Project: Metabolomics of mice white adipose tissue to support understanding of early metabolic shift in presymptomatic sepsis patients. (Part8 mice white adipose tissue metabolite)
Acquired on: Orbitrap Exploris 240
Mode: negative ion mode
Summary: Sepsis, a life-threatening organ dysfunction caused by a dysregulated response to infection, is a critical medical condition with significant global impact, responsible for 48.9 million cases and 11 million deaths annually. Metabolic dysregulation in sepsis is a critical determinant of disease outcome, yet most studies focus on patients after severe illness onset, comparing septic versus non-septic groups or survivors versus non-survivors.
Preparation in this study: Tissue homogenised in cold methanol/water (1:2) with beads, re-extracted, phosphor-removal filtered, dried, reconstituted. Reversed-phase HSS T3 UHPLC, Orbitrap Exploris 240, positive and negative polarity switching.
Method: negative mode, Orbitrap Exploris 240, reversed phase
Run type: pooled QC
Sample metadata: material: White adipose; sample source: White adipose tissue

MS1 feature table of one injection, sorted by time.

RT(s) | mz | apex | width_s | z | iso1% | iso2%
563 | 156.895 | 3.3e4 | 8 | - | - | -
564 | 738.767 | 4.4e4 | 35 | - | - | -
564 | 602.765 | 3.6e4 | 14 | - | - | -
564 | 324.908 | 3.3e4 | 9 | - | - | -
564 | 457.298 | 6.1e4 | 9 | - | - | -
564 | 538.826 | 3.4e4 | 24 | - | - | -
565 | 610.810 | 5.0e4 | 34 | - | - | -
565 | 570.211 | 4.0e4 | 9 | - | - | -
565 | 403.849 | 3.5e4 | 10 | - | - | -
566 | 505.173 | 1.3e5 | 10 | - | - | -
566 | 515.202 | 8.6e4 | 11 | - | - | -
566 | 378.157 | 8.1e4 | 3 | - | - | -
566 | 511.828 | 7.1e4 | 18 | - | - | -
566 | 520.140 | 7.0e4 | 5 | - | - | -
566 | 554.168 | 5.6e4 | 9 | - | - | -
566 | 648.154 | 4.4e4 | 10 | - | - | -
566 | 545.272 | 4.4e4 | 9 | - | - | -
566 | 338.873 | 3.9e4 | 62 | - | - | -
566 | 184.890 | 3.8e4 | 5 | - | - | -
566 | 556.165 | 3.7e4 | 4 | - | - | -
566 | 248.922 | 3.4e4 | 4 | - | - | -
566 | 223.901 | 1.2e5 | 22 | - | - | -
566 | 361.167 | 9.4e4 | 5 | - | - | -
566 | 564.197 | 7.7e4 | 11 | - | - | -
566 | 83.931 | 6.1e4 | 5 | - | - | -
566 | 158.939 | 5.7e4 | 47 | - | - | -
566 | 518.143 | 4.6e4 | 11 | - | - | -
566 | 486.161 | 4.6e4 | 8 | - | - | -
566 | 131.944 | 4.1e4 | 14 | - | - | -
566 | 171.947 | 4.0e4 | 18 | - | - | -
566 | 407.879 | 3.8e4 | 9 | - | - | -
566 | 576.862 | 3.8e4 | 25 | - | - | -
566 | 89.941 | 3.5e4 | 5 | - | - | -
566 | 330.899 | 3.4e4 | 15 | - | - | -
567 | 102.933 | 7.5e4 | 14 | - | - | -
567 | 87.925 | 4.5e4 | 79 | - | - | -
567 | 455.142 | 3.5e4 | 3 | - | - | -
568 | 502.224 | 1.6e5 | 10 | 1 | 34 | -
568 | 471.115 | 1.3e5 | 8 | - | - | -
568 | 410.162 | 1.2e5 | 7 | - | - | -
568 | 794.085 | 1.0e5 | 9 | 1 | 51 | -
568 | 539.102 | 8.9e4 | 7 | - | - | -
568 | 784.056 | 7.1e4 | 11 | - | - | -
568 | 529.147 | 4.4e4 | 8 | - | - | -
568 | 560.183 | 4.2e4 | 9 | - | - | -
568 | 256.921 | 3.9e4 | 31 | - | - | -
568 | 685.033 | 3.6e4 | 4 | - | - | -
568 | 305.870 | 3.4e4 | 15 | - | - | -
568 | 130.984 | 3.2e4 | 14 | - | - | -
568 | 461.160 | 1.0e5 | 9 | 1 | 20 | -
568 | 675.078 | 7.2e4 | 7 | - | - | -
568 | 607.090 | 6.2e4 | 7 | - | - | -
568 | 507.169 | 5.5e4 | 11 | - | - | -
568 | 474.781 | 4.2e4 | 68 | - | - | -
568 | 512.118 | 4.1e4 | 4 | - | - | -
568 | 384.874 | 3.8e4 | 14 | - | - | -
568 | 355.849 | 3.8e4 | 35 | - | - | -
568 | 306.908 | 3.4e4 | 5 | - | - | -
569 | 666.061 | 5.5e4 | 4 | - | - | -
569 | 278.890 | 5.4e4 | 41 | - | - | -
569 | 224.909 | 4.5e4 | 49 | - | - | -
570 | 187.098 | 3.3e4 | 3 | - | - | -
570 | 266.896 | 4.1e4 | 62 | - | - | -
570 | 793.691 | 3.4e4 | 7 | - | - | -
570 | 539.825 | 3.3e4 | 16 | - | - | -
571 | 171.947 | 4.8e4 | 27 | - | - | -
571 | 417.849 | 4.0e4 | 9 | - | - | -
571 | 147.942 | 3.5e4 | 30 | - | - | -
571 | 398.887 | 3.2e4 | 5 | - | - | -
572 | 180.919 | 3.2e4 | 14 | - | - | -
572 | 754.740 | 6.3e4 | 24 | - | - | -
572 | 530.792 | 3.8e4 | 5 | - | - | -
573 | 748.723 | 3.7e4 | 6 | - | - | -
573 | 591.987 | 3.2e4 | 3 | - | - | -
574 | 617.358 | 1.1e5 | 4 | 1 | 37 | -
574 | 223.901 | 9.0e4 | 4 | - | - | -
574 | 319.890 | 3.4e4 | 8 | - | - | -
574 | 608.735 | 4.8e4 | 19 | - | - | -
574 | 248.922 | 3.5e4 | 11 | - | - | -
574 | 94.917 | 3.3e4 | 8 | - | - | -
574 | 141.868 | 3.2e4 | 8 | - | - | -
575 | 538.315 | 1.1e5 | 4 | - | - | -
575 | 89.941 | 3.4e4 | 8 | - | - | -
575 | 218.952 | 3.2e4 | 10 | - | - | -
576 | 661.384 | 7.0e4 | 4 | - | - | -
576 | 186.934 | 4.0e4 | 24 | - | - | -
576 | 302.874 | 3.6e4 | 9 | - | - | -
576 | 483.792 | 3.3e4 | 7 | - | - | -
576 | 285.853 | 3.1e4 | 23 | - | - | -
576 | 223.901 | 1.1e5 | 9 | - | - | -
576 | 183.856 | 8.7e4 | 3 | - | - | -
576 | 127.942 | 5.5e4 | 24 | - | - | -
576 | 380.922 | 4.5e4 | 24 | - | - | -
576 | 223.951 | 4.1e4 | 41 | - | - | -
576 | 149.004 | 3.8e4 | 64 | - | - | -
576 | 330.899 | 3.7e4 | 32 | - | - | -
576 | 165.894 | 3.4e4 | 11 | - | - | -
576 | 202.929 | 3.4e4 | 9 | - | - | -
576 | 778.710 | 3.2e4 | 5 | - | - | -
577 | 250.884 | 4.4e4 | 54 | - | - | -
577 | 616.768 | 3.9e4 | 9 | - | - | -
577 | 156.895 | 3.6e4 | 27 | - | - | -
577 | 274.960 | 3.5e4 | 7 | - | - | -
577 | 594.838 | 3.4e4 | 3 | - | - | -
578 | 219.950 | 8.8e4 | 13 | - | - | -
578 | 705.411 | 6.3e4 | 3 | - | - | -
578 | 511.828 | 5.3e4 | 7 | - | - | -
578 | 519.778 | 3.2e4 | 7 | - | - | -
578 | 141.868 | 4.0e4 | 5 | - | - | -
579 | 673.742 | 3.9e4 | 11 | - | - | -
579 | 306.908 | 3.8e4 | 12 | - | - | -
579 | 515.823 | 3.5e4 | 19 | - | - | -
579 | 214.926 | 3.4e4 | 14 | - | - | -
579 | 756.740 | 3.2e4 | 14 | - | - | -
579 | 790.695 | 3.2e4 | 7 | - | - | -
580 | 102.934 | 7.1e4 | 7 | - | - | -
580 | 624.707 | 4.2e4 | 22 | - | - | -
580 | 394.817 | 3.6e4 | 5 | - | - | -
580 | 617.767 | 5.2e4 | 30 | - | - | -
580 | 598.854 | 4.9e4 | 50 | - | - | -
580 | 126.874 | 4.6e4 | 122 | - | - | -
580 | 550.799 | 4.1e4 | 5 | - | - | -
580 | 166.994 | 3.5e4 | 3 | - | - | -
581 | 312.836 | 4.7e4 | 10 | - | - | -
581 | 284.878 | 4.2e4 | 22 | - | - | -
582 | 158.939 | 4.2e4 | 44 | - | - | -
582 | 182.902 | 4.0e4 | 145 | - | - | -
582 | 209.919 | 3.8e4 | 5 | - | - | -
582 | 318.872 | 3.6e4 | 6 | - | - | -
582 | 766.695 | 3.2e4 | 5 | - | - | -
582 | 462.878 | 8.5e4 | 107 | - | - | -
582 | 450.841 | 3.2e4 | 5 | - | - | -
583 | 147.942 | 4.1e4 | 21 | - | - | -
583 | 348.839 | 3.8e4 | 26 | - | - | -
584 | 417.849 | 3.9e4 | 10 | - | - | -
584 | 860.678 | 3.2e4 | 7 | - | - | -
585 | 102.934 | 8.7e4 | 5 | - | - | -
585 | 384.935 | 5.5e4 | 18 | - | - | -
585 | 221.842 | 4.0e4 | 17 | - | - | -
585 | 130.984 | 3.3e4 | 5 | - | - | -
585 | 557.813 | 3.2e4 | 10 | - | - | -
585 | 219.951 | 8.8e4 | 13 | - | - | -
585 | 530.867 | 6.7e4 | 74 | - | - | -
585 | 233.890 | 4.3e4 | 39 | - | - | -
585 | 471.327 | 4.1e4 | 3 | - | - | -
586 | 209.923 | 8.8e4 | 15 | - | - | -
586 | 507.876 | 4.6e4 | 22 | - | - | -
586 | 100.953 | 3.2e4 | 12 | - | - | -
587 | 678.797 | 4.2e4 | 16 | - | - | -
587 | 191.946 | 3.8e4 | 15 | - | - | -
588 | 175.962 | 5.2e4 | 42 | - | - | -
588 | 541.824 | 4.0e4 | 72 | - | - | -
589 | 223.901 | 1.0e5 | 12 | - | - | -
589 | 288.936 | 3.9e4 | 26 | - | - | -
589 | 324.908 | 3.9e4 | 3 | - | - | -
589 | 766.695 | 3.7e4 | 9 | - | - | -
589 | 102.933 | 6.9e4 | 3 | - | - | -
589 | 305.870 | 3.5e4 | 41 | - | - | -
590 | 407.879 | 3.9e4 | 13 | - | - | -
590 | 418.846 | 3.6e4 | 6 | - | - | -
591 | 165.844 | 4.8e4 | 45 | - | - | -
591 | 127.942 | 4.5e4 | 6 | - | - | -
591 | 131.944 | 4.3e4 | 13 | - | - | -
591 | 83.931 | 3.9e4 | 9 | - | - | -
591 | 201.867 | 3.5e4 | 5 | - | - | -
591 | 102.934 | 7.5e4 | 3 | - | - | -
592 | 477.779 | 4.1e4 | 14 | - | - | -
593 | 191.932 | 5.5e4 | 18 | - | - | -
593 | 690.749 | 4.5e4 | 6 | - | - | -
593 | 187.097 | 3.7e4 | 7 | - | - | -
593 | 248.922 | 3.2e4 | 10 | - | - | -
593 | 488.808 | 3.4e4 | 16 | - | - | -
594 | 209.919 | 4.1e4 | 9 | - | - | -
594 | 616.768 | 3.6e4 | 11 | - | - | -
594 | 519.778 | 3.5e4 | 7 | - | - | -
594 | 214.880 | 3.2e4 | 11 | - | - | -
595 | 624.755 | 4.7e4 | 140 | - | - | -
595 | 790.696 | 3.5e4 | 12 | - | - | -
595 | 314.848 | 3.2e4 | 14 | - | - | -
596 | 412.192 | 7.4e4 | 8 | - | - | -
596 | 174.926 | 5.1e4 | 15 | - | - | -
597 | 219.951 | 9.2e4 | 10 | - | - | -
597 | 227.901 | 4.9e4 | 191 | - | - | -
597 | 174.951 | 4.6e4 | 103 | - | - | -
597 | 271.874 | 3.8e4 | 27 | - | - | -
597 | 344.864 | 3.3e4 | 16 | - | - | -
597 | 102.934 | 8.5e4 | 9 | - | - | -
597 | 538.826 | 4.4e4 | 28 | - | - | -
597 | 308.864 | 4.1e4 | 44 | - | - | -
597 | 394.817 | 3.7e4 | 13 | - | - | -
597 | 187.873 | 3.4e4 | 15 | - | - | -
597 | 309.174 | 3.3e4 | 14 | - | - | -
598 | 223.901 | 1.1e5 | 5 | - | - | -
598 | 263.866 | 4.0e4 | 52 | - | - | -
598 | 248.922 | 3.9e4 | 9 | - | - | -
598 | 141.936 | 3.4e4 | 14 | - | - | -
599 | 669.750 | 4.3e4 | 46 | - | - | -
599 | 582.881 | 3.6e4 | 16 | - | - | -
599 | 372.900 | 3.6e4 | 9 | - | - | -
599 | 127.942 | 3.4e4 | 6 | - | - | -
599 | 204.897 | 3.3e4 | 28 | - | - | -
599 | 466.796 | 3.2e4 | 24 | - | - | -
599 | 619.016 | 6.4e4 | 3 | - | - | -
599 | 362.941 | 5.7e4 | 136 | - | - | -
599 | 585.981 | 3.4e4 | 3 | - | - | -
600 | 325.907 | 3.9e4 | 75 | - | - | -
600 | 302.874 | 3.6e4 | 9 | - | - | -
600 | 136.906 | 3.4e4 | 24 | - | - | -
601 | 173.876 | 3.5e4 | 5 | - | - | -
601 | 588.331 | 7.0e4 | 4 | - | - | -
601 | 452.923 | 4.8e4 | 33 | - | - | -
601 | 690.750 | 4.5e4 | 55 | - | - | -
601 | 124.891 | 3.7e4 | 7 | - | - | -
601 | 450.842 | 3.5e4 | 14 | - | - | -
601 | 687.755 | 3.5e4 | 7 | - | - | -
601 | 357.922 | 3.4e4 | 36 | - | - | -
601 | 299.825 | 3.2e4 | 9 | - | - | -
602 | 223.901 | 1.1e5 | 16 | - | - | -
602 | 219.950 | 8.4e4 | 8 | - | - | -
602 | 406.862 | 5.3e4 | 40 | - | - | -
602 | 424.178 | 4.3e4 | 5 | - | - | -
602 | 617.768 | 3.8e4 | 31 | - | - | -
602 | 463.890 | 3.8e4 | 15 | - | - | -
603 | 407.187 | 1.6e5 | 6 | - | - | -
603 | 564.331 | 1.5e5 | 5 | 1 | 41 | -
603 | 485.131 | 5.8e4 | 4 | - | - | -
603 | 553.118 | 5.3e4 | 7 | - | - | -
603 | 475.175 | 5.1e4 | 5 | - | - | -
603 | 184.890 | 4.4e4 | 66 | - | - | -
603 | 492.354 | 3.9e4 | 3 | - | - | -
603 | 314.848 | 3.3e4 | 8 | - | - | -
603 | 219.950 | 9.8e4 | 14 | - | - | -
603 | 341.076 | 7.3e4 | 3 | - | - | -
603 | 370.040 | 4.0e4 | 4 | - | - | -
603 | 621.105 | 3.6e4 | 5 | - | - | -
604 | 390.098 | 7.0e4 | 4 | - | - | -
604 | 380.922 | 4.4e4 | 16 | - | - | -
604 | 186.934 | 3.8e4 | 52 | - | - | -
604 | 557.813 | 3.5e4 | 5 | - | - | -
604 | 517.779 | 3.2e4 | 17 | - | - | -
605 | 104.929 | 4.2e4 | 66 | - | - | -
605 | 766.695 | 4.1e4 | 8 | - | - | -
605 | 363.882 | 3.7e4 | 11 | - | - | -
605 | 171.947 | 3.7e4 | 22 | - | - | -
605 | 214.926 | 3.2e4 | 7 | - | - | -
605 | 616.768 | 5.4e4 | 14 | - | - | -
605 | 188.888 | 4.6e4 | 65 | - | - | -
606 | 102.934 | 8.0e4 | 5 | - | - | -
606 | 238.858 | 4.9e4 | 43 | - | - | -
606 | 214.880 | 4.2e4 | 18 | - | - | -
606 | 624.707 | 3.8e4 | 33 | - | - | -
606 | 515.823 | 3.6e4 | 21 | - | - | -
607 | 231.871 | 4.0e4 | 49 | - | - | -
607 | 355.849 | 3.8e4 | 10 | - | - | -
607 | 594.838 | 3.3e4 | 42 | - | - | -
608 | 344.864 | 3.7e4 | 12 | - | - | -
608 | 349.867 | 5.6e4 | 10 | - | - | -
608 | 147.942 | 3.7e4 | 40 | - | - | -
608 | 181.907 | 3.2e4 | 8 | - | - | -
609 | 102.934 | 8.7e4 | 11 | - | - | -
609 | 452.923 | 5.3e4 | 59 | - | - | -
609 | 474.192 | 4.5e4 | 56 | - | - | -
609 | 346.863 | 4.3e4 | 70 | - | - | -
609 | 343.893 | 4.0e4 | 8 | - | - | -
610 | 464.163 | 3.9e4 | 9 | - | - | -
610 | 530.792 | 3.8e4 | 30 | - | - | -
610 | 83.931 | 3.3e4 | 7 | - | - | -
611 | 285.853 | 4.3e4 | 24 | - | - | -
611 | 582.881 | 4.2e4 | 11 | - | - | -
611 | 157.863 | 3.4e4 | 9 | - | - | -
611 | 124.891 | 3.3e4 | 32 | - | - | -
612 | 175.961 | 4.1e4 | 5 | - | - | -
612 | 398.887 | 3.6e4 | 15 | - | - | -
612 | 414.851 | 4.9e4 | 40 | - | - | -
612 | 468.817 | 4.0e4 | 7 | - | - | -
612 | 266.896 | 3.7e4 | 33 | - | - | -
612 | 114.949 | 3.5e4 | 7 | - | - | -
613 | 100.953 | 3.5e4 | 21 | - | - | -
614 | 288.937 | 3.6e4 | 18 | - | - | -
614 | 778.711 | 3.4e4 | 18 | - | - | -
615 | 495.791 | 3.4e4 | 4 | - | - | -
615 | 221.842 | 3.3e4 | 17 | - | - | -
616 | 251.938 | 4.7e4 | 28 | - | - | -
616 | 187.889 | 4.2e4 | 103 | - | - | -
616 | 518.831 | 3.7e4 | 19 | - | - | -
616 | 380.922 | 3.6e4 | 15 | - | - | -
616 | 248.922 | 3.2e4 | 20 | - | - | -
616 | 117.000 | 3.3e4 | 17 | - | - | -
616 | 187.873 | 3.2e4 | 18 | - | - | -
617 | 333.864 | 3.5e4 | 30 | - | - | -
618 | 223.901 | 1.3e5 | 7 | - | - | -
618 | 365.884 | 3.9e4 | 26 | - | - | -
618 | 348.839 | 3.9e4 | 39 | - | - | -
618 | 293.179 | 3.3e4 | 16 | - | - | -
618 | 299.259 | 4.0e4 | 3 | - | - | -
618 | 166.994 | 4.0e4 | 59 | - | - | -
618 | 394.817 | 3.3e4 | 28 | - | - | -
619 | 219.951 | 1.4e5 | 6 | - | - | -
619 | 175.962 | 5.6e4 | 7 | - | - | -
619 | 616.768 | 3.7e4 | 5 | - | - | -
619 | 204.897 | 3.2e4 | 13 | - | - | -
620 | 496.790 | 4.8e4 | 20 | - | - | -
620 | 302.874 | 3.7e4 | 14 | - | - | -
620 | 219.951 | 7.8e4 | 3 | - | - | -
620 | 201.867 | 3.4e4 | 11 | - | - | -
621 | 271.874 | 3.9e4 | 33 | - | - | -
621 | 202.929 | 3.6e4 | 12 | - | - | -
621 | 141.936 | 3.2e4 | 9 | - | - | -
622 | 206.855 | 4.7e4 | 53 | - | - | -
622 | 172.894 | 4.4e4 | 99 | - | - | -
622 | 209.919 | 4.9e4 | 22 | - | - | -
622 | 407.879 | 4.2e4 | 16 | - | - | -
622 | 216.870 | 3.7e4 | 18 | - | - | -
622 | 192.890 | 3.3e4 | 11 | - | - | -
623 | 309.857 | 4.2e4 | 78 | - | - | -
623 | 324.908 | 3.7e4 | 27 | - | - | -
623 | 214.880 | 3.5e4 | 23 | - | - | -
624 | 793.690 | 4.0e4 | 52 | - | - | -
624 | 276.896 | 3.9e4 | 28 | - | - | -
624 | 608.736 | 3.5e4 | 5 | - | - | -
624 | 223.901 | 1.0e5 | 11 | - | - | -
624 | 156.895 | 4.4e4 | 39 | - | - | -
624 | 89.941 | 3.6e4 | 24 | - | - | -
624 | 306.925 | 3.2e4 | 8 | - | - | -
625 | 218.952 | 3.6e4 | 66 | - | - | -
626 | 219.951 | 8.7e4 | 5 | - | - | -
626 | 406.862 | 4.0e4 | 52 | - | - | -
626 | 355.849 | 3.6e4 | 33 | - | - | -
626 | 357.922 | 3.4e4 | 19 | - | - | -
626 | 611.718 | 3.2e4 | 11 | - | - | -
627 | 678.797 | 3.4e4 | 5 | - | - | -
627 | 756.740 | 3.2e4 | 20 | - | - | -
627 | 256.921 | 3.2e4 | 30 | - | - | -
628 | 260.902 | 3.1e4 | 21 | - | - | -
628 | 218.868 | 4.1e4 | 8 | - | - | -
628 | 518.831 | 3.8e4 | 3 | - | - | -
628 | 187.098 | 3.6e4 | 32 | - | - | -
629 | 219.951 | 9.1e4 | 5 | - | - | -
629 | 198.932 | 5.3e4 | 108 | - | - | -
629 | 294.880 | 4.8e4 | 187 | - | - | -
629 | 119.033 | 3.2e4 | 20 | - | - | -
629 | 102.933 | 5.9e4 | 4 | - | - | -
629 | 544.819 | 4.2e4 | 57 | - | - | -
630 | 576.863 | 4.5e4 | 99 | - | - | -
630 | 496.790 | 4.1e4 | 9 | - | - | -
630 | 214.926 | 3.8e4 | 11 | - | - | -
631 | 147.947 | 6.0e4 | 15 | - | - | -
631 | 201.867 | 5.5e4 | 7 | - | - | -
631 | 83.931 | 4.8e4 | 62 | - | - | -
631 | 157.863 | 3.7e4 | 24 | - | - | -
631 | 131.944 | 3.6e4 | 32 | - | - | -
631 | 216.870 | 3.6e4 | 4 | - | - | -
631 | 173.876 | 3.6e4 | 18 | - | - | -
631 | 176.949 | 3.6e4 | 7 | - | - | -
631 | 222.841 | 3.5e4 | 4 | - | - | -
631 | 417.849 | 3.6e4 | 13 | - | - | -
631 | 588.819 | 3.4e4 | 7 | - | - | -
631 | 617.767 | 3.3e4 | 7 | - | - | -
631 | 606.788 | 3.2e4 | 14 | - | - | -
631 | 466.796 | 3.2e4 | 11 | - | - | -
632 | 204.897 | 3.5e4 | 16 | - | - | -
632 | 305.870 | 3.2e4 | 19 | - | - | -
633 | 222.950 | 9.3e4 | 85 | - | - | -
633 | 102.934 | 7.2e4 | 5 | - | - | -
633 | 748.723 | 4.7e4 | 18 | - | - | -
633 | 256.868 | 4.1e4 | 53 | - | - | -
634 | 219.951 | 9.6e4 | 5 | - | - | -
634 | 489.825 | 5.9e4 | 123 | - | - | -
634 | 178.904 | 5.0e4 | 45 | - | - | -
634 | 146.884 | 4.2e4 | 30 | - | - | -
634 | 414.851 | 3.9e4 | 33 | - | - | -
634 | 778.711 | 3.4e4 | 12 | - | - | -
635 | 610.810 | 6.8e4 | 11 | - | - | -
635 | 102.957 | 3.4e4 | 4 | - | - | -
635 | 463.890 | 3.2e4 | 9 | - | - | -
635 | 327.831 | 5.2e4 | 113 | - | - | -
635 | 394.817 | 4.1e4 | 9 | - | - | -
635 | 591.762 | 3.9e4 | 6 | - | - | -
635 | 202.929 | 3.8e4 | 13 | - | - | -
636 | 288.936 | 4.7e4 | 49 | - | - | -
636 | 556.720 | 3.8e4 | 82 | - | - | -
636 | 766.695 | 3.5e4 | 9 | - | - | -
637 | 469.284 | 2.0e5 | 5 | 1 | 23 | -
637 | 289.895 | 4.4e4 | 56 | - | - | -
637 | 365.884 | 3.5e4 | 13 | - | - | -
637 | 357.922 | 3.4e4 | 9 | - | - | -
637 | 539.826 | 3.2e4 | 9 | - | - | -
637 | 223.901 | 1.1e5 | 12 | - | - | -
637 | 219.950 | 9.3e4 | 8 | - | - | -
637 | 102.933 | 6.9e4 | 5 | - | - | -
638 | 608.736 | 3.7e4 | 10 | - | - | -
639 | 624.707 | 3.9e4 | 22 | - | - | -
639 | 579.811 | 3.8e4 | 14 | - | - | -
640 | 515.823 | 4.4e4 | 23 | - | - | -
640 | 256.921 | 4.2e4 | 11 | - | - | -
640 | 426.103 | 3.6e4 | 14 | - | - | -
641 | 496.790 | 4.6e4 | 95 | - | - | -
641 | 119.033 | 3.9e4 | 7 | - | - | -
641 | 235.827 | 3.7e4 | 7 | - | - | -
641 | 201.867 | 3.5e4 | 12 | - | - | -
